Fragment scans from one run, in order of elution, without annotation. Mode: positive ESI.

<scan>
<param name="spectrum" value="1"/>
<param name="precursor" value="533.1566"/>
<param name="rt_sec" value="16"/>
<x>161.0285 170.0337 182.0334 191.0399 200.0450 242.0547 251.0623 261.0278 263.0598 272.0652 279.0387 281.0712 321.0504 344.0862 353.0898 354.0909 362.0978 363.0981</x>
<intensity>0.078 0.167 0.309 1.000 0.704 0.105 0.077 0.161 0.490 0.696 0.368 0.326 0.260 0.179 0.601 0.102 0.886 0.165</intensity>
</scan>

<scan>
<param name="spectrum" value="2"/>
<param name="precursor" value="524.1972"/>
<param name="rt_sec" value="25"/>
<x>119.0492 123.0438 127.0396 136.0763 137.0789 145.0487 147.0428 163.0574 165.0554 166.0581 170.0425 180.0513 182.0813 183.0841 184.0742 185.0778 191.0409 263.0689</x>
<intensity>0.101 0.289 0.026 0.961 0.134 0.025 0.228 0.048 0.993 0.132 0.027 0.035 1.000 0.117 0.072 0.029 0.032 0.023</intensity>
</scan>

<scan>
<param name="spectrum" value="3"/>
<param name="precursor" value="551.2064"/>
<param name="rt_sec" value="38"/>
<x>94.0648 120.0463 136.0735 146.0642 150.0571 159.0590 174.0550 192.0671 209.0913 210.0977 212.0495 263.0220 274.9667 279.9466 333.9553 365.1037 366.1068 450.9965</x>
<intensity>0.235 0.143 0.230 0.178 0.287 0.143 0.357 1.000 0.731 0.198 0.211 0.142 0.158 0.138 0.123 0.291 0.136 0.140</intensity>
</scan>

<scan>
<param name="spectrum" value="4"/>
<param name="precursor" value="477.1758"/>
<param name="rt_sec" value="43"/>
<x>128.0045 146.0133 200.0587 210.0415 218.0670 220.1178 228.0532 236.0794 242.1039 246.0618 258.0710 267.0769 276.0757 277.0781 294.0849 347.1048 460.1591 477.1730</x>
<intensity>0.137 0.172 0.139 0.105 0.130 0.088 0.094 0.091 0.112 0.142 0.938 0.090 1.000 0.197 0.336 0.086 0.097 0.230</intensity>
</scan>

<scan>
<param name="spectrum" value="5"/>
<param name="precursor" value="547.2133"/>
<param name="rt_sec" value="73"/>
<x>132.0825 143.0738 144.0741 146.0621 159.0942 170.0636 187.9404 188.0718 189.0763 199.9732 205.0970 206.0482 234.1777 285.0416 287.9925 337.0209 385.4708 428.8797</x>
<intensity>0.165 0.075 0.080 0.145 0.120 0.099 0.069 1.000 0.189 0.069 0.267 0.068 0.094 0.081 0.074 0.068 0.073 0.083</intensity>
</scan>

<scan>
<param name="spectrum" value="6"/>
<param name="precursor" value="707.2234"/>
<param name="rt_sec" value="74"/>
<x>80.9493 126.0576 144.0619 166.0639 204.0878 217.0806 295.8651 365.1063 365.1739 366.0974 396.9575 398.0013 432.4439 442.9959 478.5184 524.8734 560.8175 644.0038</x>
<intensity>0.127 0.103 0.101 0.105 0.183 0.110 0.103 1.000 0.106 0.250 0.150 0.133 0.106 0.106 0.140 0.105 0.103 0.159</intensity>
</scan>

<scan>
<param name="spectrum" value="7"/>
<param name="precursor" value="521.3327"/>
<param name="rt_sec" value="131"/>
<x>102.0897 123.1200 128.1103 136.0620 162.8747 162.9889 166.8024 189.0074 302.1945 333.3852 337.0136 352.9476 366.1127 376.9132 384.9386 414.9123 485.3611 486.3599</x>
<intensity>0.596 0.106 0.102 0.158 0.104 0.106 0.106 0.144 0.196 0.111 0.113 0.127 0.127 0.106 0.118 0.102 1.000 0.180</intensity>
</scan>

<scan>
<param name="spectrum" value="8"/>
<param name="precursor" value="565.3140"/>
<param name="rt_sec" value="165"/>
<x>102.0908 112.0501 123.1178 201.1471 209.0897 221.1087 222.1207 227.0299 302.1991 309.9483 310.9991 316.9163 356.9373 420.7065 485.3561 486.3576 487.3739 565.3143</x>
<intensity>0.167 0.141 0.264 0.169 0.163 0.154 0.143 0.138 0.224 0.145 0.141 0.178 0.145 0.141 1.000 0.435 0.235 0.402</intensity>
</scan>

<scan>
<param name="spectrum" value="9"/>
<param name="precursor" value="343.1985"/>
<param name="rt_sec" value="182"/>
<x>84.9612 98.9799 99.0423 101.0220 106.0371 107.0857 113.9646 123.1145 143.0215 145.0512 149.0143 155.1201 162.0722 163.0676 202.1060 209.0868 214.9468 260.2120</x>
<intensity>0.137 0.146 0.133 0.233 0.131 0.111 0.135 0.316 0.116 0.490 0.120 0.111 0.131 0.115 1.000 0.115 0.152 0.135</intensity>
</scan>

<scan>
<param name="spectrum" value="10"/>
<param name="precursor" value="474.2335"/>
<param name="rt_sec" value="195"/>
<x>102.0430 110.0997 123.1156 156.0120 156.0758 156.0997 159.0298 159.0656 203.0571 216.1243 217.1270 219.0328 260.1127 261.1189 286.1355 311.0808 353.0888 474.2322</x>
<intensity>0.152 0.165 0.387 0.173 0.283 0.186 0.211 0.182 0.642 1.000 0.323 0.156 0.926 0.169 0.186 0.173 0.169 0.359</intensity>
</scan>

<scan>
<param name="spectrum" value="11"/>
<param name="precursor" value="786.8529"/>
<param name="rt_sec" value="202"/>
<x>84.0439 102.0531 171.0784 181.0582 183.1493 184.1572 268.0901 286.1050 317.1746 339.6858 404.2170 405.2097 512.2958 546.7693 555.7582 602.9217 646.2991 696.3797</x>
<intensity>0.187 0.171 0.186 0.231 0.712 0.186 0.333 0.252 0.181 0.339 0.254 0.171 1.000 0.199 0.211 0.304 0.174 0.288</intensity>
</scan>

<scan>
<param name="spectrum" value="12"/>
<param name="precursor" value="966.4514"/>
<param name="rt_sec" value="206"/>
<x>86.0969 213.0890 215.1370 231.0989 232.1031 243.1346 298.1757 308.1615 310.1756 312.1551 326.1711 344.1804 473.2246 524.2318 540.2640 560.2556 637.3132 655.3249</x>
<intensity>0.455 0.975 0.426 0.881 0.415 0.355 0.369 0.416 0.660 0.490 1.000 0.645 0.372 0.515 0.554 0.545 0.355 0.524</intensity>
</scan>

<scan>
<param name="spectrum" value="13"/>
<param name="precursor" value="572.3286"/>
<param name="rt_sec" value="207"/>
<x>110.0714 118.0892 183.1499 184.1508 195.0768 211.1440 252.1116 282.1778 298.1724 308.1842 308.6839 334.1861 349.1585 365.2047 365.7082 413.7284 448.2307 519.2621</x>
<intensity>0.367 0.139 1.000 0.376 0.120 0.427 0.247 0.157 0.142 0.222 0.189 0.190 0.120 0.443 0.183 0.381 0.232 0.272</intensity>
</scan>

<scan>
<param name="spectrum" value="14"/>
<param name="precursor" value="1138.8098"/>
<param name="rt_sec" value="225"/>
<x>86.0994 110.0746 163.9700 171.1070 183.1510 185.1684 189.1240 201.0880 211.1432 212.1472 222.0941 286.1755 287.1761 333.2148 386.2519 687.3390 776.7798 927.4628</x>
<intensity>0.089 0.113 0.071 0.077 0.179 0.080 0.094 0.071 0.177 0.128 0.083 1.000 0.161 0.070 0.099 0.069 0.089 0.078</intensity>
</scan>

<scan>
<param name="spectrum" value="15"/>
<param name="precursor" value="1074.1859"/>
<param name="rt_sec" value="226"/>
<x>86.0975 183.1501 184.1537 189.1215 197.1254 211.1451 212.1488 228.1697 244.0924 270.1425 286.1765 287.1794 288.1778 315.1376 385.2431 401.2356 812.3656 979.7921</x>
<intensity>0.031 0.235 0.033 0.064 0.038 0.164 0.042 0.027 0.043 0.033 1.000 0.208 0.064 0.028 0.083 0.043 0.030 0.026</intensity>
</scan>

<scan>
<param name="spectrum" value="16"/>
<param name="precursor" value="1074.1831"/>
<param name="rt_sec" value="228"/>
<x>158.2004 183.1491 189.1241 211.1455 244.1313 282.1196 286.1762 287.1737 365.1039 385.2494 386.2421 401.2315 430.1544 459.1130 809.7401 826.3756 845.7150 912.7932</x>
<intensity>0.060 0.176 0.067 0.236 0.059 0.063 1.000 0.193 0.060 0.088 0.075 0.066 0.066 0.059 0.063 0.064 0.113 0.073</intensity>
</scan>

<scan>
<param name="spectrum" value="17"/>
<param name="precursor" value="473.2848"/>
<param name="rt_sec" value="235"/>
<x>84.0803 102.0269 102.0924 103.0948 108.0899 123.1170 125.0922 126.1036 142.0533 184.1657 226.9910 258.9854 276.0425 279.0323 302.1949 383.1679 426.2905 473.2834</x>
<intensity>0.272 0.143 1.000 0.147 0.130 0.490 0.226 0.132 0.161 0.161 0.138 0.153 0.134 0.134 0.176 0.143 0.174 0.449</intensity>
</scan>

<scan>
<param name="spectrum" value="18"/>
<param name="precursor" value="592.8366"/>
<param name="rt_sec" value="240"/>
<x>115.0874 120.0799 129.1015 147.1158 171.1137 185.0915 197.1035 214.1309 217.1332 226.1187 227.1208 244.1651 258.1447 268.1309 339.1989 444.2374 507.2189 582.3546</x>
<intensity>0.400 0.492 0.519 0.400 0.398 0.465 0.366 0.405 0.719 0.766 0.405 1.000 0.357 0.337 0.566 0.452 0.551 0.377</intensity>
</scan>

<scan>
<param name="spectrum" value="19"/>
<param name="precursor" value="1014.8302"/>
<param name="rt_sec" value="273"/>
<x>110.0689 136.0752 169.1345 197.1290 205.1232 211.1443 252.1095 268.1637 280.1649 282.1845 298.1761 325.1901 396.2256 415.2522 426.2310 572.3271 622.3922 729.4011</x>
<intensity>0.405 0.372 1.000 0.396 0.416 0.576 0.331 0.558 0.451 0.339 0.439 0.503 0.484 0.341 0.385 0.359 0.393 0.466</intensity>
</scan>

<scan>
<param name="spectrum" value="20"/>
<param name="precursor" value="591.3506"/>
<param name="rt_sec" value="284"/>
<x>91.0545 105.0692 117.0699 155.0872 191.0840 218.1106 233.1326 234.1336 278.1910 279.1942</x>
<intensity>0.029 0.035 0.067 0.032 0.043 0.024 0.229 0.052 1.000 0.219</intensity>
</scan>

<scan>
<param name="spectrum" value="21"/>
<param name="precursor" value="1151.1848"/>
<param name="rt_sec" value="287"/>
<x>136.0770 183.1495 198.1221 211.1447 217.1354 226.1192 233.1308 244.1640 245.1297 268.1652 282.1850 340.1663 410.2391 437.2220 465.2174 480.3160 566.3322 584.3083</x>
<intensity>0.382 0.641 0.349 0.701 0.360 1.000 0.425 0.357 0.364 0.400 0.476 0.737 0.629 0.371 0.506 0.375 0.508 0.617</intensity>
</scan>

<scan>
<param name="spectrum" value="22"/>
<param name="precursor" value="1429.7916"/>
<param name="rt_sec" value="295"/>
<x>115.0846 183.1493 198.1246 211.1422 226.1195 323.1726 327.1655 408.2596 436.2548 437.2586 440.2492 511.2871 624.3735 640.3766 947.5389 1020.0836 1059.6211 1194.6616</x>
<intensity>0.145 0.410 0.258 0.217 1.000 0.324 0.241 0.197 0.510 0.169 0.123 0.277 0.263 0.265 0.155 0.118 0.149 0.124</intensity>
</scan>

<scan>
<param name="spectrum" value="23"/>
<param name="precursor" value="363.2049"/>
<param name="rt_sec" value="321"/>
<x>91.0545 117.0666 122.1052 125.0985 133.0625 155.0309 183.0695 193.1951 194.8592 201.0786 219.0909 220.0941 237.1013 238.1016 239.1058 255.1068 273.9720 305.1201</x>
<intensity>0.088 0.082 0.078 0.114 0.082 0.074 0.313 0.076 0.080 0.494 0.615 0.089 1.000 0.112 0.129 0.123 0.075 0.075</intensity>
</scan>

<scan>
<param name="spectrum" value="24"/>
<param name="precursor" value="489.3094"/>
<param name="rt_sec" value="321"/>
<x>54.9961 137.0771 169.0589 183.0671 186.0240 189.0838 191.9152 201.0810 218.0363 219.0925 237.1013 239.1014 277.0004 324.1300 328.1830 347.2013 350.1410 363.2055</x>
<intensity>0.110 0.110 0.109 0.252 0.119 0.142 0.110 0.433 0.125 0.662 1.000 0.114 0.102 0.166 0.115 0.112 0.107 0.284</intensity>
</scan>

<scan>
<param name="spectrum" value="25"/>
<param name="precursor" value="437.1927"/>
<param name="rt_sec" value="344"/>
<x>164.9925 225.9313 227.0601 249.9739 251.0531 252.9306 255.0024 262.9290 265.1364 277.0014 287.1198 303.1205 306.9463 312.9632 323.1432 346.2285 361.1740 437.1936</x>
<intensity>0.101 0.092 0.085 0.085 0.081 0.116 0.091 0.082 0.084 0.085 0.088 0.113 0.084 0.082 0.084 0.111 0.082 1.000</intensity>
</scan>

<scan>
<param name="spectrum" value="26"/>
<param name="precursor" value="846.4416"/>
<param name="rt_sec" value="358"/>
<x>69.9291 119.0856 120.0895 129.0537 135.0811 136.0874 147.0681 159.1092 172.1956 281.1393 295.1189 415.2102 416.2127 417.2128 432.2440 437.1936 438.2005 511.9790</x>
<intensity>0.047 1.000 0.192 0.115 0.294 0.051 0.046 0.051 0.050 0.174 0.062 0.466 0.257 0.053 0.063 0.617 0.076 0.050</intensity>
</scan>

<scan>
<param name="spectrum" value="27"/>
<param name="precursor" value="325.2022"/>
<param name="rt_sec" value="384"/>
<x>53.9311 91.0566 99.0453 111.0454 129.9801 153.0524 162.0565 178.0963 181.1226 190.9996 191.1049 191.1249 209.1166 210.1162 219.0994 237.1132 265.1219 310.3126</x>
<intensity>0.108 0.111 0.108 0.230 0.108 0.293 0.113 0.111 0.206 0.121 0.326 0.159 1.000 0.187 0.150 0.212 0.114 0.124</intensity>
</scan>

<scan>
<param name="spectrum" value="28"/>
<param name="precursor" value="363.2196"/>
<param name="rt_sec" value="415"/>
<x>95.0894 105.0003 105.0732 106.0011 107.0878 123.0826 135.0045 136.0830 137.0995 161.0206 164.0847 170.0997 203.0689 209.0783 231.9837 240.8778 241.1185 301.2198</x>
<intensity>0.146 1.000 0.123 0.131 0.091 0.101 0.103 0.111 0.095 0.091 0.111 0.095 0.099 0.098 0.101 0.096 0.222 0.091</intensity>
</scan>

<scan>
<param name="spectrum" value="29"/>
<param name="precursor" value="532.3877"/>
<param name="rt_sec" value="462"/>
<x>115.0752 117.0798 158.9640 165.2019 172.0961 200.9219 217.8489 221.9196 237.1107 249.1167 254.1017 282.0162 393.8448 407.7329 479.1976 522.3043 529.8087 532.3895</x>
<intensity>0.202 0.241 0.179 0.218 0.345 0.189 0.199 0.176 0.225 0.192 0.270 0.189 0.189 0.189 0.202 0.189 0.182 1.000</intensity>
</scan>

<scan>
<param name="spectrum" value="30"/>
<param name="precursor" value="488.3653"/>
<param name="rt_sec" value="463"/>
<x>102.0994 132.9981 158.0106 173.0970 240.9185 258.0302 293.0379 299.8795 305.1555 333.2007 337.9455 354.9828 361.2309 373.8944 375.0792 438.8631 444.2872 488.3643</x>
<intensity>0.167 0.130 0.136 0.136 0.124 0.111 0.118 0.118 0.243 0.132 0.134 0.134 0.128 0.148 0.128 0.130 0.122 1.000</intensity>
</scan>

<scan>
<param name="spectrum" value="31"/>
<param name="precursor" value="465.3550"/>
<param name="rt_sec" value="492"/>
<x>107.9701 133.0898 135.8721 143.1310 172.1050 177.1082 186.1057 210.8960 219.0152 239.1476 278.1505 296.0501 353.2267 383.2421 420.3563 424.8021 451.0519 465.3540</x>
<intensity>0.088 0.091 0.074 0.077 0.076 0.077 0.078 0.089 0.076 0.153 0.110 0.081 0.087 0.077 0.083 0.076 0.078 1.000</intensity>
</scan>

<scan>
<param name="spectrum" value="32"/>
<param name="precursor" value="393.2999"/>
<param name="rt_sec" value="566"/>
<x>90.9814 109.1015 111.8721 117.9747 121.0562 121.1008 149.0250 150.0274 150.9067 156.9886 158.0868 158.9649 162.9955 185.8886 187.1033 281.1938 390.2535 391.2095</x>
<intensity>0.061 0.045 0.060 0.056 0.046 0.111 1.000 0.217 0.053 0.049 0.059 0.057 0.045 0.047 0.045 0.056 0.058 0.062</intensity>
</scan>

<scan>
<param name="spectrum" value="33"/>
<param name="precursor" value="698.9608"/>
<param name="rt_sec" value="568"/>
<x>82.0376 87.0442 88.0476 107.9669 145.0818 203.1261 269.8627 289.9620 365.1086 371.2691 397.2718 417.2471 421.2896 453.7871 475.3037 533.3333 675.4445 698.9573</x>
<intensity>0.145 0.202 0.156 0.131 0.190 0.184 0.133 0.139 0.392 0.172 0.131 0.158 0.131 0.129 0.158 0.174 0.152 1.000</intensity>
</scan>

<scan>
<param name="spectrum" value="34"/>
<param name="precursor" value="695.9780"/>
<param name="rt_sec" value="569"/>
<x>87.0452 108.0861 115.0790 117.0906 145.0892 166.1323 184.8959 203.1273 204.1375 240.9852 319.2112 365.1057 573.3605 591.3688 649.4138 675.4534 675.9520 676.4444</x>
<intensity>1.000 0.460 0.528 0.909 0.744 0.494 0.591 0.801 0.682 0.449 0.636 0.494 0.580 0.562 0.733 0.432 0.551 0.523</intensity>
</scan>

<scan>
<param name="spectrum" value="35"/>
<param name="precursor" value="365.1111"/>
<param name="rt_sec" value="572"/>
<x>93.0758 95.0829 100.0780 156.0845 157.0993 161.0178 162.9974 171.0964 184.8884 196.9796 253.1299 287.1169 294.1554 305.0913 305.1212 309.2322 340.2449 365.1098</x>
<intensity>0.073 0.065 0.070 0.069 0.065 0.065 0.101 0.073 0.079 0.066 0.072 0.077 0.070 0.078 0.068 0.059 0.070 1.000</intensity>
</scan>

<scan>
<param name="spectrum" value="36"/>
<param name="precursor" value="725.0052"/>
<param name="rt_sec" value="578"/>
<x>87.0459 99.0789 113.1366 117.0941 146.0452 148.9883 157.1228 167.0808 181.0835 197.9725 203.1326 261.1755 368.9214 404.9760 421.7923 537.7229 591.3845 704.4776</x>
<intensity>1.000 0.344 0.311 0.555 0.311 0.335 0.321 0.344 0.335 0.306 0.737 0.790 0.325 0.340 0.330 0.311 0.344 0.747</intensity>
</scan>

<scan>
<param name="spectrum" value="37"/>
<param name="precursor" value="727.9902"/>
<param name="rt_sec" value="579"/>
<x>87.0459 117.0568 203.1339 204.1320 282.8316 285.8192 341.2072 359.2125 365.1108 399.2444 400.2474 487.3374 676.0522 704.4869 704.9832 707.4596 726.1685 727.9872</x>
<intensity>0.281 0.125 0.163 0.122 0.122 0.139 0.274 0.212 0.335 0.132 0.115 0.113 0.127 0.196 0.198 0.137 0.115 1.000</intensity>
</scan>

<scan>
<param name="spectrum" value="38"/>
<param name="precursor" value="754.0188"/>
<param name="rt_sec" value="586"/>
<x>87.0451 88.0330 88.0497 117.0920 175.1337 200.1219 203.1314 233.1806 261.1758 289.9594 319.2150 337.1273 341.1980 344.7655 484.7847 511.2974 531.3210 574.3688</x>
<intensity>1.000 0.229 0.295 0.285 0.252 0.239 0.715 0.587 0.239 0.233 0.459 0.226 0.295 0.302 0.233 0.229 0.249 0.305</intensity>
</scan>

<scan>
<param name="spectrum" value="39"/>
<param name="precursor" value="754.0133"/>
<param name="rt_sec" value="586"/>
<x>87.0436 117.0932 158.9764 197.9797 200.1257 203.1322 204.1637 261.1674 263.2931 306.0621 359.2064 417.2440 457.2818 475.2858 534.3293 591.3616 647.3948 733.4914</x>
<intensity>1.000 0.233 0.168 0.172 0.340 0.342 0.168 0.327 0.163 0.177 0.250 0.177 0.219 0.186 0.195 0.170 0.166 0.170</intensity>
</scan>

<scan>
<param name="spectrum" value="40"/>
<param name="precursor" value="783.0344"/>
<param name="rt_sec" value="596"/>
<x>87.0454 117.0903 145.0870 175.1344 184.0739 200.1237 203.1294 233.1994 258.1640 261.1745 319.2099 417.2453 457.2729 475.2885 490.8420 533.3220 689.4541 707.4551</x>
<intensity>1.000 0.283 0.313 0.357 0.439 0.378 0.623 0.251 0.271 0.552 0.262 0.248 0.342 0.292 0.248 0.327 0.280 0.319</intensity>
</scan>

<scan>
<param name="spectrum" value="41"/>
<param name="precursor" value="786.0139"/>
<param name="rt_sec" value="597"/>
<x>87.0449 93.0170 107.9667 111.1199 139.0744 145.0845 184.0739 200.1223 204.1335 216.9260 226.9558 261.1725 352.8049 365.1031 417.2440 647.4167 763.0027 786.0126</x>
<intensity>0.184 0.142 0.149 0.160 0.167 0.198 0.266 0.140 0.155 0.184 0.202 0.244 0.136 0.220 0.138 0.147 0.142 1.000</intensity>
</scan>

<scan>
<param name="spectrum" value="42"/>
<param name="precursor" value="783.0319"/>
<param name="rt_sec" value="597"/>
<x>87.0441 117.0920 145.0855 157.1244 158.9624 184.0746 200.1222 203.1281 233.1754 243.9414 261.1693 319.2076 399.2359 418.2510 591.3750 592.3750 707.4583 762.5301</x>
<intensity>1.000 0.288 0.341 0.235 0.259 0.243 0.344 0.545 0.320 0.238 0.363 0.243 0.238 0.249 0.241 0.254 0.241 0.296</intensity>
</scan>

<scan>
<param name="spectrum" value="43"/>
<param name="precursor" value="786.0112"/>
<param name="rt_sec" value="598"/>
<x>87.0439 88.0478 88.9802 107.9723 158.9716 184.0737 203.1228 216.9268 229.1407 365.1135 475.2966 481.3062 530.3718 573.4293 708.4509 762.5167 763.1041 786.0161</x>
<intensity>0.311 0.093 0.105 0.098 0.101 0.174 0.180 0.128 0.090 0.132 0.089 0.101 0.096 0.090 0.145 0.130 0.096 1.000</intensity>
</scan>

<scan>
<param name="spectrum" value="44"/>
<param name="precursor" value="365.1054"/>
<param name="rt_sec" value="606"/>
<x>88.0804 90.9770 101.0695 132.0872 136.9679 158.9666 161.0206 162.9975 184.8886 186.1083 210.8931 226.9510 258.9471 289.1172 305.0962 327.2297 363.0841 365.1050</x>
<intensity>0.096 0.079 0.077 0.071 0.058 0.053 0.054 0.117 0.139 0.066 0.055 0.069 0.063 0.057 0.053 0.058 0.054 1.000</intensity>
</scan>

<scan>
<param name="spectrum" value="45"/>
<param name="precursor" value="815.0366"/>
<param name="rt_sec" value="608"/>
<x>87.0441 107.9639 145.0885 202.0589 203.1302 261.1776 345.2267 388.8466 399.2337 417.2519 424.8103 589.3461 650.4123 707.4730 765.4960 791.5286 792.5051 815.0317</x>
<intensity>0.147 0.097 0.111 0.093 0.252 0.138 0.084 0.093 0.101 0.183 0.083 0.105 0.087 0.106 0.093 0.091 0.100 1.000</intensity>
</scan>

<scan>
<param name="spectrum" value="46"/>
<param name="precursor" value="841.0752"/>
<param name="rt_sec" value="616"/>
<x>87.0452 88.0471 99.0798 157.1255 175.1332 203.1288 216.9248 226.9516 229.1389 261.1732 319.2099 341.1914 365.1129 427.3100 518.3151 518.7814 533.3314 821.0314</x>
<intensity>1.000 0.425 0.410 0.306 0.590 0.659 0.314 0.448 0.567 0.330 0.314 0.299 0.330 0.299 0.287 0.280 0.337 0.345</intensity>
</scan>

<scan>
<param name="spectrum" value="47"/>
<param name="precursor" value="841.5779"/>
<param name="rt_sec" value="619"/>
<x>87.0445 90.9865 115.0755 117.0892 145.0847 157.1270 165.9207 189.0214 197.1166 200.1211 203.1279 233.9014 255.1484 261.1711 271.0522 341.1952 708.4532 712.3489</x>
<intensity>1.000 0.442 0.959 0.832 0.744 0.390 0.384 0.477 0.424 0.808 0.913 0.384 0.715 0.610 0.395 0.704 0.552 0.506</intensity>
</scan>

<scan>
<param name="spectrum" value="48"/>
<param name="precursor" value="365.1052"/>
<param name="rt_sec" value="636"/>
<x>47.9822 158.9644 159.9680 161.0286 163.0003 179.0712 185.0403 210.1173 213.0140 226.9545 229.0893 230.0923 231.1005 237.0093 317.2138 318.2591 347.1055 365.1078</x>
<intensity>0.191 0.407 0.163 0.155 0.629 0.199 0.152 0.213 0.244 0.271 0.180 0.175 0.183 0.177 0.194 0.161 0.163 1.000</intensity>
</scan>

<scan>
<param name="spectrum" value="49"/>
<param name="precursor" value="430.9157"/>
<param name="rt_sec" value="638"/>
<x>81.0712 90.9785 91.0207 91.0568 107.9744 148.9807 158.9650 161.0970 184.8858 216.9348 226.9516 294.9810 343.2285 359.2053 365.1070 366.1127 429.2802 429.3269</x>
<intensity>0.106 0.167 0.094 0.102 0.093 0.148 0.366 0.096 0.177 0.100 0.100 0.113 0.106 0.104 1.000 0.109 0.199 0.178</intensity>
</scan>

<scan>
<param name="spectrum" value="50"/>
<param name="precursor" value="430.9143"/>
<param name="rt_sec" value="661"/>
<x>90.9769 119.0799 120.9877 147.0144 151.1378 157.9180 158.9647 161.0167 163.0048 190.1325 224.9889 226.9530 255.0625 265.1317 315.1884 365.1051 429.2170 429.2945</x>
<intensity>0.342 0.101 0.116 0.101 0.120 0.101 0.554 0.159 0.104 0.108 0.106 0.208 0.108 0.125 0.154 1.000 0.241 0.208</intensity>
</scan>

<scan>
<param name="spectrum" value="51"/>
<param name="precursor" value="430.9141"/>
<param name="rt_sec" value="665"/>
<x>90.9767 124.9244 158.9658 213.0146 215.0270 220.0668 226.0758 226.9546 230.9890 344.2785 365.1057 365.1746 366.1131 371.2470 375.2525 387.3235 429.2854 429.3136</x>
<intensity>0.396 0.129 0.630 0.205 0.120 0.111 0.109 0.329 0.147 0.122 1.000 0.113 0.182 0.154 0.172 0.151 0.136 0.183</intensity>
</scan>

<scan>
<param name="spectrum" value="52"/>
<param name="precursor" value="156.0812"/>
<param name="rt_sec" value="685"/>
<x>77.0416 88.9221 123.1511 128.0679 129.0762 130.0891 146.0592 153.9787 154.0644 154.0848 156.0829</x>
<intensity>0.120 0.100 0.106 0.084 0.111 0.076 0.068 0.067 0.084 0.084 1.000</intensity>
</scan>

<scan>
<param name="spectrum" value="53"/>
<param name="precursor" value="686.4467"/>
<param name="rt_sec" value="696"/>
<x>87.0437 162.9999 175.9542 216.9630 226.9547 231.0746 243.9464 316.2130 359.2010 394.2433 394.7252 533.3380 568.3975 626.9161 671.7943 683.4433 683.6446 686.4417</x>
<intensity>0.407 0.202 0.258 0.222 0.435 0.213 0.191 0.194 0.227 0.252 0.191 0.211 0.211 0.213 0.233 0.208 0.224 1.000</intensity>
</scan>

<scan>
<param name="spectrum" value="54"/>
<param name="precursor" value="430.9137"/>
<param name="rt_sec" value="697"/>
<x>90.9769 125.0932 131.9821 148.9683 158.9655 159.9805 172.0992 177.0147 181.0049 182.8970 186.1110 226.9521 337.1927 345.2045 347.1091 365.1052 366.1067 429.3010</x>
<intensity>0.638 0.118 0.096 0.094 0.480 0.088 0.090 0.180 0.088 0.113 0.088 0.159 0.108 0.088 0.098 1.000 0.243 0.122</intensity>
</scan>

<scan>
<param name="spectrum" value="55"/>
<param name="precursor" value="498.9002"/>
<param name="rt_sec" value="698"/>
<x>90.9765 91.8778 158.9638 160.9853 162.9967 163.0271 172.0935 177.1081 190.9089 191.0655 213.0114 226.9521 251.1380 296.9878 365.1081 496.3373 496.8382 497.3993</x>
<intensity>0.291 0.126 1.000 0.134 0.263 0.126 0.196 0.117 0.119 0.130 0.188 0.474 0.119 0.132 0.674 0.132 0.134 0.126</intensity>
</scan>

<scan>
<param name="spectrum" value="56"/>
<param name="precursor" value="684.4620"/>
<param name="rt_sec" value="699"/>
<x>90.9764 130.0550 158.9757 176.0411 216.9666 226.9506 226.9732 229.1396 273.1506 343.2268 351.0796 354.0992 359.1934 365.1097 501.3218 510.3238 568.3587 671.4382</x>
<intensity>0.559 0.497 0.745 0.469 0.772 1.000 0.483 0.455 0.524 0.483 0.531 0.483 0.952 0.469 0.579 0.483 0.634 0.655</intensity>
</scan>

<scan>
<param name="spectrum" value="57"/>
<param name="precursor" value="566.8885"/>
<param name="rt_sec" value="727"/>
<x>90.9750 131.0862 135.0046 158.9641 161.0207 162.9991 177.0160 213.0434 226.9511 254.9388 268.0495 278.1372 311.2905 335.0376 365.1032 383.1681 403.0329 565.3300</x>
<intensity>0.182 0.124 0.106 0.589 0.170 0.116 0.174 0.113 1.000 0.099 0.134 0.100 0.198 0.119 0.177 0.100 0.108 0.128</intensity>
</scan>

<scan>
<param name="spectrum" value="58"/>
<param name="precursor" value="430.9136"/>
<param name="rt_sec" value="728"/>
<x>90.9755 120.9875 158.9633 161.0213 182.9676 226.0633 226.9523 227.0229 229.1161 239.0023 256.9801 263.0831 296.0974 365.1041 366.1131 383.2881 389.1400 429.2935</x>
<intensity>0.271 0.134 0.417 0.149 0.132 0.134 0.407 0.124 0.171 0.124 0.139 0.128 0.130 1.000 0.128 0.132 0.128 0.204</intensity>
</scan>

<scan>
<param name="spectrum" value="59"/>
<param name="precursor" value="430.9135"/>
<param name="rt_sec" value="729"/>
<x>54.9343 86.0623 90.9778 111.0026 135.0854 158.9630 172.9818 177.0132 226.9517 228.0254 267.0401 274.0217 294.9394 315.0966 365.1060 366.1053 388.3684 429.2853</x>
<intensity>0.106 0.142 0.590 0.112 0.103 0.691 0.121 0.124 0.431 0.103 0.105 0.113 0.110 0.105 1.000 0.103 0.112 0.161</intensity>
</scan>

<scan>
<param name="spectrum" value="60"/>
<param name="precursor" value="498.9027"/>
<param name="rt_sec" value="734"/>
<x>90.9758 103.0175 105.1225 158.9640 159.9684 161.0171 179.0663 184.9851 195.1043 214.0083 226.9522 227.1235 230.9856 293.1235 297.0092 365.1058 496.8440 497.3899</x>
<intensity>0.203 0.124 0.113 0.729 0.165 0.135 0.119 0.110 0.157 0.115 0.731 0.110 0.113 0.119 0.110 1.000 0.124 0.154</intensity>
</scan>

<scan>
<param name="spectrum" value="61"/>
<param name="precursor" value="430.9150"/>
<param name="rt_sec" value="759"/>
<x>90.9771 136.0114 148.9832 158.9658 161.0195 177.0150 209.0874 211.0957 226.9527 293.1302 305.1108 347.0952 365.1039 366.1148 428.3106 429.2537 429.2904 429.3214</x>
<intensity>0.350 0.102 0.092 0.877 0.111 0.141 0.091 0.107 0.385 0.098 0.102 0.091 1.000 0.158 0.111 0.098 0.148 0.151</intensity>
</scan>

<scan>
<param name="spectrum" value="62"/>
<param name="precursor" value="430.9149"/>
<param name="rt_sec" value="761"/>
<x>90.9782 91.9810 158.9662 161.0205 162.9985 168.1046 177.0126 193.0881 199.1539 226.9511 229.0855 277.1111 313.6735 365.1042 380.4307 386.2742 429.2442 429.2989</x>
<intensity>0.419 0.125 1.000 0.113 0.293 0.107 0.185 0.109 0.128 0.740 0.113 0.106 0.118 0.761 0.113 0.123 0.107 0.130</intensity>
</scan>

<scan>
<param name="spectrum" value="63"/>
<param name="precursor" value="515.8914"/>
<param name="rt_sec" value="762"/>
<x>52.0472 90.9765 107.9680 148.9832 158.9637 175.0378 175.9609 177.0165 184.9776 203.0666 226.9543 241.0049 257.0799 276.8596 313.0506 365.1047 442.1974 458.0753</x>
<intensity>0.428 0.572 0.554 0.572 0.705 0.850 0.759 1.000 0.458 0.380 0.747 0.440 0.374 0.398 0.416 0.789 0.386 0.398</intensity>
</scan>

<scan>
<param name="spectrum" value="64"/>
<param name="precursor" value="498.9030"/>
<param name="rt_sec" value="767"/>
<x>90.9772 107.9660 123.0385 158.9653 161.0154 162.9984 172.0985 177.0132 184.8955 197.1834 209.9819 226.9529 260.1418 327.2296 365.0376 365.1070 495.5728 496.8322</x>
<intensity>0.318 0.216 0.172 0.905 0.274 0.221 0.206 0.165 0.158 0.151 0.172 0.614 0.165 0.158 0.184 1.000 0.182 0.158</intensity>
</scan>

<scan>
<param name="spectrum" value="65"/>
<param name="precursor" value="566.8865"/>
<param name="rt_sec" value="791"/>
<x>90.9749 143.0263 148.9827 158.9643 177.0157 226.9532 227.9536 231.0924 267.0480 284.2919 284.9544 295.1441 335.0432 361.1434 362.9930 365.1134 370.2551 526.3273</x>
<intensity>0.337 0.103 0.107 0.857 0.141 1.000 0.093 0.137 0.162 0.107 0.112 0.124 0.188 0.098 0.093 0.128 0.096 0.103</intensity>
</scan>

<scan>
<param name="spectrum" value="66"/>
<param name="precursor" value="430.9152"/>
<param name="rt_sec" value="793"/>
<x>71.0995 90.9771 135.0835 151.1554 158.9656 161.0179 162.9980 177.0128 182.0472 184.8932 226.9506 239.1970 294.1113 297.1394 309.2743 365.1094 366.1090 429.2817</x>
<intensity>0.110 1.000 0.156 0.098 0.610 0.228 0.124 0.107 0.098 0.109 0.262 0.117 0.123 0.106 0.097 0.825 0.157 0.306</intensity>
</scan>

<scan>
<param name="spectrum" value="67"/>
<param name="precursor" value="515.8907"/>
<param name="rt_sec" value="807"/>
<x>90.9773 107.9669 129.9894 148.8715 158.9661 172.0943 177.0148 206.0488 211.9889 226.9522 244.9989 309.1761 311.1256 315.1867 365.1043 513.2720 513.3516 514.2767</x>
<intensity>0.435 0.202 0.146 0.173 1.000 0.148 0.184 0.139 0.170 0.390 0.184 0.139 0.177 0.296 0.204 0.148 0.177 0.186</intensity>
</scan>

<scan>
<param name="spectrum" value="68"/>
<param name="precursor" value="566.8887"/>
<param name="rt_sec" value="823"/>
<x>90.9754 148.9807 156.9481 156.9829 158.9661 162.9944 177.0125 180.9651 189.0462 226.9536 227.9552 248.9821 250.9715 263.0518 267.0494 335.0469 365.1072 411.2934</x>
<intensity>0.084 0.091 0.085 0.091 0.402 0.121 0.280 0.085 0.086 1.000 0.125 0.086 0.094 0.110 0.171 0.106 0.188 0.088</intensity>
</scan>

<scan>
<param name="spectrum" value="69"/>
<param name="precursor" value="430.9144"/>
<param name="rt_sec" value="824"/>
<x>90.9768 158.9648 161.0201 172.0997 177.0148 213.1065 216.1479 226.0670 226.9527 267.1102 305.0831 355.0917 365.1042 428.3397 429.2144 429.2784 429.3039 429.3344</x>
<intensity>1.000 0.813 0.151 0.091 0.216 0.114 0.102 0.094 0.529 0.095 0.092 0.120 0.743 0.132 0.110 0.137 0.115 0.130</intensity>
</scan>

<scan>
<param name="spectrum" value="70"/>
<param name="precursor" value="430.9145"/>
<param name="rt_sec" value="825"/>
<x>90.9771 107.0900 109.0989 158.1006 158.9648 159.9631 162.9972 167.1418 177.0162 226.9523 227.0252 229.0114 243.9421 257.0700 309.0536 365.1096 375.2063 429.3104</x>
<intensity>0.409 0.088 0.094 0.094 0.683 0.097 0.140 0.109 0.102 0.428 0.092 0.100 0.115 0.103 0.108 1.000 0.103 0.237</intensity>
</scan>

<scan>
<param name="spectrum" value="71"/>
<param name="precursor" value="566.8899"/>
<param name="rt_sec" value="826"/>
<x>90.9793 107.9640 158.9643 177.0154 226.9516 228.9542 264.9376 267.0462 268.0530 283.2711 284.2978 294.9398 343.2198 345.2234 363.0656 365.1078 427.1574 564.6061</x>
<intensity>0.318 0.137 1.000 0.139 0.998 0.117 0.139 0.478 0.120 0.126 0.151 0.155 0.181 0.115 0.115 0.339 0.113 0.161</intensity>
</scan>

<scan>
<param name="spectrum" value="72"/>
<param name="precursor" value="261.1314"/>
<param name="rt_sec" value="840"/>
<x>105.0671 108.1333 121.0926 133.0896 142.0707 148.0912 155.0583 161.0964 171.1253 176.1069 179.0977 205.0964 216.1780 219.1681 220.1718 245.1577 259.1294 261.1309</x>
<intensity>0.119 0.106 0.130 0.108 0.127 0.163 0.104 0.173 0.127 0.104 0.106 0.137 0.101 0.109 0.145 0.137 0.103 1.000</intensity>
</scan>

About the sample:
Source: Homo sapiens
MS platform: maXis
Study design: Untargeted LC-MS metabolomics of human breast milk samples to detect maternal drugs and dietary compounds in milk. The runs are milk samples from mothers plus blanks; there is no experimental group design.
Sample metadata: method: RPLC positive mode, maXis impact HD; material: breast milk
Project: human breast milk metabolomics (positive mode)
